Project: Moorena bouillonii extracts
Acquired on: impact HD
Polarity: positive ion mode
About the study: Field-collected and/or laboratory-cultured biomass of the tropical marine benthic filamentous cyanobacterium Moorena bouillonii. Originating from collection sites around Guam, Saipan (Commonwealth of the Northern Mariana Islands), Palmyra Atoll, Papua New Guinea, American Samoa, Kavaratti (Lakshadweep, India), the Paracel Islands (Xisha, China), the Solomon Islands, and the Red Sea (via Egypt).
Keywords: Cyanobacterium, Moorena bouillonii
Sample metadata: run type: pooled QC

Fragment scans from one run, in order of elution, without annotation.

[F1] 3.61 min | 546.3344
164.899[0.045],319.100[0.164],375.165[1.000],376.171[0.127],431.227[0.248],432.228[0.090]
487.301[0.068],509.275[0.125]

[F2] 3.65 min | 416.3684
283.249[0.131],297.268[1.000],298.271[0.243],416.365[0.086]

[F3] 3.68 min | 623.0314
269.924[0.038],289.932[0.059],290.916[0.038],331.944[0.096],351.952[0.072],353.947[0.044]
393.964[0.184],395.960[0.043],413.971[0.131],415.967[0.123],455.983[0.169],457.979[0.057]
475.990[0.192],477.985[0.337],540.004[0.854],541.006[0.096],558.015[0.255],623.032[1.000]

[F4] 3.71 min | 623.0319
269.924[0.040],287.937[0.037],289.931[0.063],331.945[0.103],351.953[0.072],353.948[0.039]
373.956[0.037],393.964[0.194],395.960[0.038],413.970[0.135],415.967[0.125],455.984[0.169]
457.979[0.056],475.990[0.215],477.986[0.345],478.984[0.037],540.004[0.870],541.007[0.097]
558.015[0.285],623.032[1.000]

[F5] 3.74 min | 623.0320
125.965[0.036],269.924[0.043],287.937[0.035],289.931[0.061],290.916[0.042],329.948[0.040]
331.945[0.110],351.952[0.079],353.948[0.036],373.957[0.041],393.964[0.212],395.961[0.040]
413.971[0.142],415.967[0.125],455.983[0.179],457.978[0.056],475.990[0.185],477.986[0.354]
478.982[0.039],540.004[0.855],541.007[0.110],558.016[0.279],623.032[1.000]

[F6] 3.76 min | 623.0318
125.966[0.034],269.924[0.041],287.936[0.038],289.931[0.062],290.915[0.041],291.927[0.039]
329.948[0.036],331.945[0.115],333.941[0.034],351.951[0.082],353.948[0.045],373.958[0.036]
393.964[0.203],395.960[0.040],413.971[0.133],415.967[0.125],455.984[0.168],457.978[0.058]
475.990[0.205],477.986[0.354],478.986[0.045],540.004[0.882],541.007[0.096],558.015[0.302]
559.019[0.036],623.032[1.000]

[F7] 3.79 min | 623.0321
269.925[0.039],287.937[0.035],289.932[0.062],290.917[0.043],331.944[0.100],333.940[0.039]
351.952[0.071],353.947[0.038],373.957[0.041],393.964[0.188],395.961[0.037],413.971[0.122]
415.967[0.115],455.983[0.170],457.979[0.052],475.990[0.183],477.986[0.318],478.984[0.035]
540.004[0.787],541.007[0.094],558.016[0.266],623.032[1.000]

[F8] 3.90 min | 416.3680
88.045[0.039],114.063[0.109],132.077[0.798],133.081[0.035],150.090[0.063],311.284[1.000]
312.287[0.206],313.290[0.036],416.367[0.219]

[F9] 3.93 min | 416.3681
88.045[0.080],114.064[0.134],132.077[0.845],133.082[0.086],150.090[0.094],311.284[1.000]
312.288[0.231],416.367[0.238]

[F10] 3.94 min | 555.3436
483.248[0.026],484.245[0.018],516.241[0.036],555.342[1.000]

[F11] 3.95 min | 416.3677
88.045[0.048],114.065[0.102],132.077[0.787],133.080[0.040],150.089[0.061],311.285[1.000]
312.287[0.291],313.294[0.046],416.369[0.313]

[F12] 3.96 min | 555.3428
483.249[0.018],516.248[0.038],517.248[0.012],555.342[1.000]

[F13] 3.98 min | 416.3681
114.064[0.094],132.077[0.756],150.090[0.048],311.285[1.000],312.289[0.218],313.289[0.033]
416.368[0.217]

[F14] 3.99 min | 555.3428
311.288[0.026],483.245[0.013],516.243[0.014],517.246[0.013],553.260[0.015],555.343[1.000]

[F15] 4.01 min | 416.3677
114.065[0.066],132.077[0.686],133.081[0.052],150.087[0.055],311.284[1.000],312.288[0.215]
416.366[0.268]

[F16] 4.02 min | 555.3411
311.280[0.013],483.249[0.037],516.248[0.019],555.343[1.000]

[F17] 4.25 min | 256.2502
83.053[0.023],88.045[0.115],102.062[0.145],116.080[0.060],130.098[0.044],144.114[0.017]
158.131[0.028],172.147[0.027],200.188[0.017],256.250[1.000]

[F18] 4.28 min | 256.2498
83.056[0.016],85.035[0.012],88.045[0.079],95.056[0.009],100.046[0.018],102.062[0.107]
116.079[0.056],130.098[0.035],158.133[0.020],172.152[0.010],200.181[0.012],214.203[0.012]
256.250[1.000]

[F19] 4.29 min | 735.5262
732.669[0.164],733.675[0.231],735.524[1.000]

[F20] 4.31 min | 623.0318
125.966[0.043],269.924[0.048],287.937[0.038],289.932[0.065],290.916[0.035],291.927[0.040]
331.944[0.111],333.940[0.041],351.951[0.088],353.946[0.038],373.956[0.043],393.963[0.214]
395.960[0.039],413.971[0.137],415.966[0.142],455.984[0.184],457.980[0.060],475.990[0.210]
477.986[0.365],478.986[0.037],540.004[0.890],541.006[0.110],558.016[0.277],559.018[0.034]
623.032[1.000]

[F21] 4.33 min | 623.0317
269.925[0.035],289.931[0.061],290.915[0.038],291.927[0.035],331.945[0.105],351.952[0.076]
353.949[0.041],393.964[0.198],395.960[0.036],413.971[0.120],415.967[0.128],455.983[0.170]
457.980[0.052],475.990[0.194],477.985[0.342],478.987[0.038],540.004[0.821],541.007[0.093]
558.015[0.274],559.017[0.035],623.031[1.000]

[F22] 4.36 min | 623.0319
269.924[0.036],289.932[0.059],331.944[0.102],333.941[0.037],351.952[0.067],353.948[0.042]
373.956[0.036],393.964[0.170],413.971[0.110],415.967[0.112],455.983[0.151],457.979[0.047]
475.990[0.168],477.986[0.321],478.986[0.036],540.004[0.801],541.008[0.100],558.015[0.272]
623.032[1.000]

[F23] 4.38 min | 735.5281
732.674[0.192],733.666[0.110],735.523[1.000]

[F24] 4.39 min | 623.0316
289.932[0.051],291.927[0.037],331.945[0.106],351.952[0.075],373.957[0.038],393.965[0.191]
413.971[0.121],415.967[0.124],455.983[0.170],457.980[0.049],475.990[0.193],477.986[0.314]
478.984[0.038],540.004[0.821],541.007[0.092],558.016[0.272],623.032[1.000]

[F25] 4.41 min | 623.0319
125.965[0.035],269.925[0.042],289.931[0.061],290.916[0.037],331.945[0.108],333.940[0.036]
351.952[0.077],353.948[0.039],373.958[0.037],393.964[0.184],395.959[0.034],413.972[0.121]
415.966[0.125],455.983[0.171],457.979[0.052],475.990[0.176],477.986[0.308],540.004[0.802]
541.007[0.089],558.015[0.279],623.032[1.000]

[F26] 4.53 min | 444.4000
311.285[1.000],312.286[0.284],325.300[0.117],444.400[0.134]

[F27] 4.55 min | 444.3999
311.284[1.000],312.288[0.227],313.291[0.042],325.303[0.132],396.322[0.032],444.403[0.105]

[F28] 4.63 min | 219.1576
91.023[0.079],105.041[0.131],106.047[0.053],107.022[0.044],107.056[0.053],119.059[0.320]
121.073[0.092],133.040[0.053],133.075[0.262],135.056[0.095],135.092[0.060],143.056[0.048]
145.041[0.071],145.077[0.118],147.093[0.076],160.102[0.054],161.073[0.105],161.110[0.177]
163.083[0.050],170.087[0.046],173.076[0.076],175.129[0.071],185.113[0.053],187.091[0.112]
189.104[0.058],203.125[0.959],204.131[0.084],219.157[1.000]

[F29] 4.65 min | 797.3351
116.027[0.062],219.158[0.453],220.162[0.073],229.958[0.082],231.955[0.034],430.124[1.000]
431.128[0.197],432.124[0.494],433.128[0.061],793.569[0.254],794.571[0.215],795.573[0.114]

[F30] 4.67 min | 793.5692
116.024[0.052],219.158[0.177],229.957[0.096],430.124[0.637],431.126[0.130],432.123[0.043]
790.699[0.162],791.694[0.109],793.568[1.000]

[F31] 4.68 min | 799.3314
116.026[0.123],219.157[0.403],220.165[0.049],229.957[0.099],231.954[0.046],239.955[0.039]
430.125[1.000],431.126[0.287],432.124[0.401],433.122[0.134],795.567[0.041],796.575[0.033]

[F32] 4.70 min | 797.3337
116.026[0.087],219.157[0.386],220.160[0.051],229.957[0.091],231.955[0.051],430.123[1.000]
431.128[0.294],432.122[0.585],433.129[0.119],434.123[0.055],793.567[0.287],794.573[0.279]
794.694[0.040],795.572[0.097]

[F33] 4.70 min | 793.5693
116.026[0.049],219.159[0.216],229.953[0.041],430.124[0.663],431.127[0.138],432.124[0.084]
790.705[0.166],791.700[0.148],793.568[1.000]

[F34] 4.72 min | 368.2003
116.025[0.070],121.076[0.034],150.018[0.063],151.052[0.067],161.112[0.055],203.124[0.164]
204.126[0.034],219.157[1.000],220.163[0.221]

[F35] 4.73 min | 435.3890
109.072[0.076],114.101[0.088],151.089[0.047],154.100[1.000],155.104[0.095],171.130[0.533]
360.239[0.074],396.203[0.127],397.213[0.109],398.206[0.250],399.206[0.043]

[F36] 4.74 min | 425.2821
114.101[0.169],116.109[0.040],135.091[0.040],167.081[0.039],391.275[0.164],423.281[0.039]
425.281[1.000]

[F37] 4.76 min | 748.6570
613.588[0.059],629.549[0.106],745.680[0.049],746.593[0.050],746.680[0.420],748.664[1.000]

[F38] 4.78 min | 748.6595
682.664[0.051],746.682[0.411],748.660[1.000]

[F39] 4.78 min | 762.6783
643.566[0.080],696.659[0.052],720.635[0.045],722.611[0.045],760.517[0.048],760.694[0.263]
762.671[1.000]

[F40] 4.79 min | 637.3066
191.082[0.036],239.026[0.051],255.217[0.067],256.220[0.043],283.252[0.328],284.254[0.047]
311.286[0.091],337.014[0.328],338.014[0.050],393.078[0.334],394.083[0.067],469.113[0.120]
525.177[0.499],526.177[0.105],527.188[0.040],581.244[1.000],582.242[0.301],583.247[0.080]
635.452[0.032],637.306[0.318]

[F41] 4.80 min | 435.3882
114.100[0.051],154.100[0.593],155.107[0.060],171.129[0.315],218.079[0.084],219.087[0.054]
252.079[0.085],253.084[0.076],344.133[0.181],345.142[1.000],346.142[0.251],360.156[0.134]
360.230[0.071],361.161[0.060],396.202[0.176],397.207[0.105],398.201[0.238],399.216[0.049]

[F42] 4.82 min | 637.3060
147.094[0.073],239.032[0.055],337.015[0.304],338.019[0.045],393.079[0.370],394.084[0.066]
469.115[0.081],525.178[0.396],526.182[0.122],581.242[1.000],582.245[0.330],583.249[0.058]
637.306[0.267]

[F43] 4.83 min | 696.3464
337.012[0.033],393.080[0.058],525.178[0.112],526.180[0.045],581.243[0.447],582.244[0.138]
637.307[0.290],638.308[0.140],659.287[1.000],660.290[0.147],677.295[0.044]

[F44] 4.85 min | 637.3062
147.094[0.100],239.032[0.053],337.015[0.356],338.019[0.044],393.080[0.387],394.083[0.070]
469.114[0.104],525.178[0.426],526.182[0.121],581.242[1.000],582.245[0.345],583.249[0.060]
637.306[0.287]

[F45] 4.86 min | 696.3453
337.017[0.048],393.081[0.088],525.179[0.100],526.183[0.034],581.241[0.530],582.243[0.166]
583.249[0.033],637.306[0.383],638.308[0.132],659.289[1.000],660.292[0.169],677.294[0.032]

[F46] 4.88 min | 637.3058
147.094[0.078],239.032[0.052],337.015[0.353],338.019[0.042],393.080[0.392],394.084[0.068]
469.114[0.093],525.178[0.428],526.181[0.114],581.242[1.000],582.245[0.342],583.247[0.064]
637.305[0.284]

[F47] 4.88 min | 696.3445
337.015[0.053],393.081[0.083],525.178[0.115],526.180[0.034],581.242[0.525],582.245[0.156]
637.306[0.335],638.309[0.141],659.289[1.000],660.291[0.176],677.299[0.043]

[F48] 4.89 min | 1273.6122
525.176[0.031],581.243[0.394],582.246[0.121],637.306[1.000],638.308[0.353],639.314[0.077]

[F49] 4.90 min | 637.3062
147.093[0.080],239.032[0.051],337.015[0.358],338.018[0.043],393.080[0.369],394.083[0.070]
469.115[0.086],525.178[0.404],526.182[0.124],581.242[1.000],582.245[0.333],583.249[0.060]
637.305[0.304]

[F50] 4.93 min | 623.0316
287.936[0.037],289.931[0.057],290.915[0.037],331.945[0.098],351.952[0.070],353.948[0.036]
393.964[0.193],395.959[0.038],413.971[0.113],415.967[0.108],455.983[0.168],457.980[0.056]
475.991[0.174],477.985[0.320],540.004[0.811],541.007[0.088],558.016[0.269],623.032[1.000]

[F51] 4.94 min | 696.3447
311.285[0.122],337.014[0.039],393.077[0.060],525.178[0.107],526.182[0.039],581.241[0.463]
582.247[0.170],583.248[0.041],637.306[0.264],638.308[0.139],659.289[1.000],660.293[0.198]
